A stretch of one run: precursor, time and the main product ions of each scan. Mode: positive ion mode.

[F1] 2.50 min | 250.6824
86.0949 : 100%, 175.1197 : 72%, 156.1140 : 26%, 116.0694 : 26%, 158.0926 : 24%, 130.0969 : 19%, 72.0796 : 16%, 70.0636 : 15%, 185.1622 : 8%, 115.0844 : 8%, 176.1251 : 7%, 112.0844 : 6%, 157.1076 : 5%, 185.1041 : 5%

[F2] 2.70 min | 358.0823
147.0439 : 100%, 119.0485 : 22%, 177.0542 : 17%, 257.0328 : 15%, 145.0290 : 10%, 148.0475 : 8%, 239.0260 : 5%, 161.0124 : 4%

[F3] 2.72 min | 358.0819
147.0437 : 100%, 119.0479 : 16%, 148.0478 : 15%, 257.0331 : 14%, 177.0551 : 10%, 215.0535 : 9%, 145.0266 : 8%, 243.1320 : 6%, 91.0530 : 6%, 129.1016 : 6%, 86.0937 : 5%, 143.0017 : 5%, 143.1187 : 5%, 239.0250 : 5%

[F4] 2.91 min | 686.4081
203.1030 : 100%, 199.1444 : 67%, 395.2649 : 50%, 466.3039 : 43%, 484.3147 : 34%, 353.2180 : 31%, 171.1484 : 28%, 413.2763 : 24%, 268.1664 : 20%, 367.2344 : 18%, 312.2294 : 18%, 274.1419 : 16%, 296.1978 : 16%, 371.2285 : 15%

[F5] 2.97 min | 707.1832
323.0559 : 100%, 324.0593 : 20%, 295.0606 : 14%

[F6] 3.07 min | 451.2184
165.0554 : 100%, 317.1042 : 64%, 235.1074 : 62%, 120.0795 : 17%, 166.0592 : 17%, 86.0961 : 14%, 263.1039 : 13%, 123.0426 : 11%, 207.0646 : 11%, 318.1086 : 11%, 236.1122 : 10%, 175.0854 : 9%, 302.0636 : 8%, 189.1251 : 8%

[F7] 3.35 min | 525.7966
157.1333 : 100%, 185.1284 : 96%, 86.0951 : 94%, 317.1042 : 45%, 343.1256 : 38%, 130.0873 : 37%, 120.0781 : 32%, 121.0816 : 32%, 294.1860 : 32%, 373.1158 : 31%, 185.0968 : 31%, 287.1116 : 30%, 335.0957 : 26%, 169.1324 : 24%

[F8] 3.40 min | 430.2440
216.1232 : 100%, 159.0653 : 38%, 123.1155 : 17%, 217.1275 : 12%, 303.0511 : 12%, 430.2462 : 11%, 115.0378 : 10%, 99.0423 : 5%, 267.1202 : 5%, 102.0905 : 5%, 81.0684 : 5%, 242.1375 : 5%

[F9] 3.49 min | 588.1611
317.0845 : 100%, 304.0736 : 61%, 238.0510 : 45%, 331.0520 : 43%, 359.1705 : 39%, 200.1398 : 29%, 275.0971 : 25%, 244.0975 : 25%, 351.0612 : 24%, 107.0482 : 24%, 256.1459 : 23%, 349.0591 : 20%, 158.9969 : 18%, 297.0714 : 18%

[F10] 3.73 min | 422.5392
131.0025 : 100%, 149.0118 : 100%, 167.0268 : 40%, 275.0836 : 27%, 209.0487 : 18%, 136.0762 : 17%

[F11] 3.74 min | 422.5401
149.0139 : 100%, 130.9998 : 70%, 167.0231 : 44%, 202.1099 : 40%, 275.0843 : 40%, 331.9605 : 30%, 257.1870 : 26%, 150.0148 : 24%

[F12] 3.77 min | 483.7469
120.0798 : 100%, 237.1343 : 16%, 267.1500 : 12%, 371.2414 : 11%, 121.0841 : 11%, 254.1633 : 9%, 185.1034 : 8%, 196.0967 : 8%, 272.1738 : 6%, 325.2357 : 5%, 255.1637 : 5%, 131.0000 : 5%, 235.1162 : 5%, 141.1019 : 4%

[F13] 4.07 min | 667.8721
263.1404 : 100%, 622.0299 : 55%, 264.1417 : 21%, 70.0632 : 9%, 360.1927 : 8%, 261.1186 : 7%, 623.0328 : 6%, 233.1268 : 5%, 197.1286 : 5%, 136.0762 : 4%

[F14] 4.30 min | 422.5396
149.0127 : 100%, 130.9998 : 93%, 167.0225 : 79%, 100.9903 : 17%, 221.0353 : 16%, 294.1255 : 15%, 259.0208 : 15%, 119.0016 : 14%, 393.9696 : 14%, 415.9749 : 14%, 98.9751 : 14%, 116.9844 : 14%, 276.1151 : 13%, 250.1342 : 13%

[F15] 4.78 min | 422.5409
149.0108 : 100%, 131.0004 : 83%, 167.0217 : 37%, 376.5175 : 26%, 317.4977 : 21%, 308.4897 : 19%, 327.4951 : 17%

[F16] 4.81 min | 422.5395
149.0127 : 100%, 130.9996 : 48%, 167.0229 : 35%, 189.0087 : 14%

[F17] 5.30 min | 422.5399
131.0004 : 100%, 149.0108 : 95%, 167.0217 : 78%, 133.0614 : 33%, 223.0499 : 32%, 393.9669 : 32%, 277.0592 : 24%

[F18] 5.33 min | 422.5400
149.0117 : 100%, 131.0018 : 74%, 167.0219 : 73%, 119.0007 : 19%, 98.9743 : 18%, 233.0271 : 15%, 191.0249 : 14%

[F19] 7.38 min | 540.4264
340.3230 : 100%, 283.2639 : 35%, 540.4249 : 26%, 341.3237 : 25%, 123.1163 : 24%, 102.0902 : 14%, 284.2683 : 6%, 366.3347 : 5%, 342.3275 : 5%

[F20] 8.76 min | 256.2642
256.2654 : 100%, 238.2535 : 22%, 84.0795 : 19%, 70.0625 : 15%, 98.0950 : 9%, 69.0686 : 7%, 97.0973 : 7%, 81.0672 : 5%

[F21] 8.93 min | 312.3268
312.3275 : 100%, 88.0751 : 15%, 310.3104 : 9%

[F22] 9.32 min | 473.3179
361.1935 : 100%, 305.1311 : 56%, 362.1965 : 25%, 417.2533 : 23%, 249.0672 : 19%, 306.1380 : 10%, 418.2577 : 7%, 473.3151 : 5%

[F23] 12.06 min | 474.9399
135.0019 : 100%, 132.9852 : 19%, 270.9773 : 17%, 473.3404 : 16%, 158.9648 : 13%, 226.9512 : 11%, 90.9756 : 10%, 365.1068 : 9%, 200.9752 : 8%, 227.0508 : 7%, 184.9811 : 6%, 136.0055 : 5%

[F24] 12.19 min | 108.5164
97.0086 : 100%, 92.9451 : 55%, 88.0027 : 40%, 57.9334 : 39%, 102.9542 : 34%, 101.9483 : 31%, 106.0141 : 29%

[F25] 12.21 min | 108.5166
97.0083 : 100%, 102.9533 : 80%, 106.0135 : 79%, 57.9353 : 42%, 98.9514 : 29%

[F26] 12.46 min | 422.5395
149.0121 : 100%, 167.0232 : 69%, 131.0012 : 55%, 173.8725 : 21%, 226.8933 : 20%, 247.9088 : 20%, 112.9885 : 20%, 311.9437 : 18%, 265.9199 : 17%, 233.9282 : 17%, 98.9724 : 16%, 278.9342 : 16%, 290.9364 : 14%

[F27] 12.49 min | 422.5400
149.0122 : 100%, 131.0011 : 88%, 167.0230 : 64%, 203.9199 : 17%, 223.0475 : 14%, 163.8853 : 14%, 271.9303 : 14%, 395.9589 : 14%

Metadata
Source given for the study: food metagenome
Acquired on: maXis
Study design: Global FoodOmics survey of thousands of food and beverage samples, ethanol-extracted and profiled by untargeted LC-MS/MS. It includes a cider fermentation time series of apple juice and skin sampled over fermentation days across orchards and apple varieties.
Extract: methanol
Method: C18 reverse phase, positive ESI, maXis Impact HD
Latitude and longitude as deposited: 33.03 N, 116.58 W
Strain: apple variety Newtown Pippen
Time: day 10 of fermentation
Material: particulate matter from fermenting juice
Project: GFOP - Food - Plate1-26;28
MassIVE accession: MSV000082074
